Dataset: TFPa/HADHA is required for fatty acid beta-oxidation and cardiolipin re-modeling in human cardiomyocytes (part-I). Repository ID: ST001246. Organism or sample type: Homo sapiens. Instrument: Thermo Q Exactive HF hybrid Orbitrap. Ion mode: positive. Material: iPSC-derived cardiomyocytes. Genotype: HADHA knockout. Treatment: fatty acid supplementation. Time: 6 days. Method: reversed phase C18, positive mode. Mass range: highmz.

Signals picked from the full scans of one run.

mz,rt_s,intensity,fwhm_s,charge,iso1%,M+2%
1482.598,279,1.8e5,5,1,84,-
1494.598,279,1.7e5,2,-,-,-
1560.084,279,1.7e5,2,1,122,-
1545.078,279,1.6e5,3,-,-,-
1488.597,279,1.6e5,4,1,84,-
1634.097,279,1.6e5,2,1,66,58
1857.872,279,1.4e5,5,1,66,91
1497.596,279,1.4e5,3,-,-,-
1566.110,279,1.3e5,3,-,-,-
1519.593,279,1.2e5,4,2,219,-
1513.571,279,1.1e5,2,1,75,-
1531.606,279,1.1e5,2,-,-,-
1878.865,279,9.3e4,5,-,-,-
1880.871,279,8.7e4,2,-,-,-
1516.589,279,8.2e4,2,-,-,-
1508.586,279,7.7e4,3,1,87,-
1904.849,279,7.7e4,3,-,-,-
1524.577,279,7.0e4,4,-,-,-
1547.094,280,1.6e5,5,1,142,-
1527.106,280,1.4e5,3,1,105,-
1558.053,280,1.1e5,1,1,123,-
1497.577,280,6.4e4,3,-,-,-
1527.585,280,4.2e4,2,-,-,-
1511.050,280,1.6e5,2,-,-,-
1924.854,280,6.4e4,5,-,-,-
1548.573,280,6.3e4,4,-,-,-
1263.755,280,5.5e4,2,-,-,-
1295.783,281,1.1e5,4,1,66,-
1551.058,282,2.3e5,3,1,78,-
1540.029,282,1.3e5,3,1,96,-
1611.034,282,1.1e5,2,-,-,-
1539.024,282,7.1e4,2,-,-,-
1588.546,282,6.5e4,3,-,-,-
1501.562,282,6.4e4,2,2,137,-
1940.839,282,5.6e4,5,1,116,104
1563.558,282,5.1e4,2,1,150,-
1889.834,282,5.0e4,2,-,-,-
1614.032,282,4.7e4,2,-,-,-
1546.567,282,4.6e4,2,-,-,-
1518.551,282,4.1e4,2,2,292,-
1912.835,282,3.9e4,4,-,-,-
1492.018,282,3.7e5,3,1,88,41
1534.080,282,3.5e5,2,1,97,-
1529.076,282,2.3e5,3,1,87,-
1503.059,282,2.1e5,3,1,112,-
1525.043,282,1.7e5,2,1,87,67
1588.129,282,1.4e5,2,1,70,-
1592.146,282,8.0e4,3,-,-,-
1930.842,282,6.2e4,4,-,-,-
1488.557,282,6.0e4,2,-,-,-
1459.565,282,5.6e4,2,-,-,-
1534.568,282,5.5e4,4,1,131,-
1514.551,282,5.1e4,1,-,-,-
1901.850,282,5.0e4,4,-,-,-
1573.009,282,4.9e4,2,-,-,-
1211.770,282,4.9e4,2,-,-,-
1539.563,282,4.7e4,2,-,-,-
1491.570,282,4.6e4,2,-,-,-
1606.019,282,4.4e4,3,-,-,-
1220.277,282,4.3e4,4,-,-,-
1590.551,282,4.3e4,4,-,-,-
1995.820,282,4.1e4,3,-,-,-
1980.816,282,3.8e4,5,-,-,-
1518.057,282,1.9e5,3,1,65,-
1468.033,282,1.8e5,2,1,87,-
1273.800,282,1.5e5,2,1,71,-
1434.556,282,1.4e5,2,1,61,-
1596.097,282,1.2e5,2,-,-,-
1592.052,282,1.0e5,4,-,-,-
1491.021,282,1.0e5,2,-,-,-
1472.572,282,8.9e4,2,2,277,-
1532.099,282,8.7e4,1,-,-,-
1571.083,282,8.2e4,3,-,-,-
1572.121,282,7.6e4,2,1,93,-
1925.836,282,7.3e4,2,1,64,70
1640.069,282,7.2e4,3,-,-,-
1464.538,282,7.1e4,1,-,-,-
1562.024,282,7.0e4,2,1,85,-
1423.061,282,6.8e4,2,2,164,-
1558.125,282,6.3e4,3,-,-,-
1525.565,282,6.1e4,2,1,108,101
1549.570,282,6.1e4,3,-,-,-
1573.560,282,6.0e4,4,-,-,-
1899.854,282,5.5e4,3,-,-,-
1633.057,282,5.4e4,2,-,-,-
1637.554,282,5.0e4,3,-,-,-
1578.547,282,4.9e4,3,1,118,-
1984.823,282,4.7e4,2,-,-,-
1918.831,282,4.6e4,2,-,-,-
1959.833,282,4.5e4,3,-,-,-
1605.088,282,4.2e4,2,-,-,-
1907.846,282,4.1e4,4,-,-,-
1947.837,282,4.0e4,3,-,-,-
1615.070,283,3.8e5,3,1,91,51
1637.062,283,3.7e5,3,1,84,-
1457.104,283,3.1e5,3,1,84,-
1643.098,283,1.0e5,3,-,-,-
1601.556,283,8.0e4,2,-,-,-
1233.784,283,7.1e4,5,1,104,-
1479.059,283,6.7e4,4,1,125,-
1666.093,283,6.3e4,1,-,-,-
1608.031,283,6.1e4,2,-,-,-
1540.546,283,6.1e4,2,-,-,-
1553.555,283,5.9e4,3,-,-,-
1936.839,283,5.5e4,4,1,81,-
1962.818,283,5.4e4,3,1,85,-
1978.828,283,4.7e4,4,-,-,-
1641.540,283,4.5e4,3,-,-,-
1945.828,283,4.4e4,2,-,-,-
1613.543,283,4.4e4,3,1,87,79
1952.825,283,4.0e4,3,1,124,-
1241.771,283,3.8e4,4,-,-,-
1619.111,283,1.8e5,2,1,75,-
1468.129,283,1.7e5,2,1,83,-
1500.084,283,1.1e5,3,-,-,-
1444.083,283,9.7e4,3,1,79,-
1413.332,283,6.1e4,2,-,-,-
1647.038,283,5.7e4,3,-,-,-
1654.087,283,5.7e4,2,-,-,-
1605.532,283,5.5e4,3,-,-,-
1801.136,283,5.0e4,2,-,-,-
1592.545,283,4.9e4,4,-,-,-
1967.828,283,4.7e4,4,-,-,-
1610.538,283,4.5e4,3,-,-,-
1476.105,283,2.2e5,2,1,75,-
1413.166,283,2.1e5,2,1,49,-
1601.065,283,1.9e5,8,-,-,-
1485.133,283,1.7e5,2,-,-,-
1428.044,283,1.4e5,2,1,85,41
1603.072,283,1.2e5,4,-,-,-
1641.089,283,1.1e5,3,-,-,-
1600.059,283,1.1e5,5,-,-,-
1581.022,283,1.1e5,3,1,71,-
1511.151,283,7.6e4,2,-,-,-
1587.557,283,6.9e4,3,-,-,-
1626.549,283,5.0e4,3,-,-,-
1396.809,283,4.9e4,3,2,103,-
1574.553,283,4.8e4,4,1,113,-
1618.535,283,4.7e4,3,-,-,-
1542.071,284,2.8e5,1,-,-,-
1577.062,284,2.3e5,4,1,80,55
1612.092,284,2.0e5,3,-,-,-
1586.047,284,1.4e5,2,-,-,-
1576.056,284,1.3e5,8,-,-,-
1564.029,284,1.2e5,3,-,-,-
1639.101,284,1.2e5,2,-,-,-
1656.036,284,7.9e4,4,-,-,-
1585.066,284,7.7e4,3,-,-,-
1234.281,284,6.5e4,2,-,-,-
1655.056,284,6.3e4,3,-,-,-
1658.065,284,6.0e4,7,-,-,-
1259.286,284,5.7e4,2,2,84,-
1647.543,284,5.0e4,2,-,-,-
1598.561,284,4.7e4,4,2,222,-
1608.556,284,4.1e4,2,-,-,-
1669.540,284,4.1e4,2,-,-,-
1439.824,284,9.6e4,3,1,85,57
1631.076,284,8.4e4,2,-,-,-
1623.071,285,3.7e5,4,1,96,52
1718.056,285,3.2e5,2,1,81,42
1749.112,285,2.6e5,4,-,-,-
1648.081,285,2.0e5,3,-,-,-
1717.049,285,1.8e5,3,-,-,-
1559.051,285,1.4e5,3,1,108,63
1661.092,285,9.3e4,5,-,-,-
1739.035,285,9.0e4,2,-,-,-
1604.079,285,7.2e4,6,1,90,-
1572.041,285,7.1e4,2,-,-,-
1300.289,285,5.8e4,2,-,-,-
1693.021,285,4.9e4,2,-,-,-
1682.064,285,4.5e4,3,1,86,-
1310.777,285,3.8e4,1,-,-,-
1695.068,285,3.8e5,2,-,-,-
1573.053,285,3.6e5,2,1,84,-
1740.039,285,1.7e5,3,1,57,35
1694.050,285,1.1e5,4,-,-,-
1622.061,285,1.0e5,2,-,-,-
1205.749,285,8.4e4,2,1,68,-
1598.059,285,7.7e4,1,-,-,-
1670.053,285,7.3e4,2,-,-,-
1712.025,285,7.0e4,2,-,-,-
1607.093,285,6.0e4,2,-,-,-
1728.004,285,5.8e4,1,-,-,-
1707.067,285,5.4e4,3,1,99,-
1417.841,285,5.1e4,3,1,89,-
1735.017,285,5.0e4,1,1,72,62
1729.031,285,4.8e4,1,1,79,-
1672.540,285,4.6e4,1,-,-,-
1595.015,285,4.5e4,1,1,105,-
1674.347,285,4.4e4,1,-,-,-
1749.997,285,4.4e4,2,-,-,-
1704.035,285,4.4e4,1,-,-,-
1553.046,285,4.3e4,2,-,-,-
1717.539,285,4.1e4,2,1,132,-
1586.060,285,4.8e4,2,-,-,-
1299.788,285,3.8e4,2,1,69,-
1613.070,286,1.2e5,1,1,93,-
1700.106,286,3.9e5,6,1,58,26
1591.067,286,1.4e5,2,1,96,-
1790.058,286,1.3e5,1,1,73,-
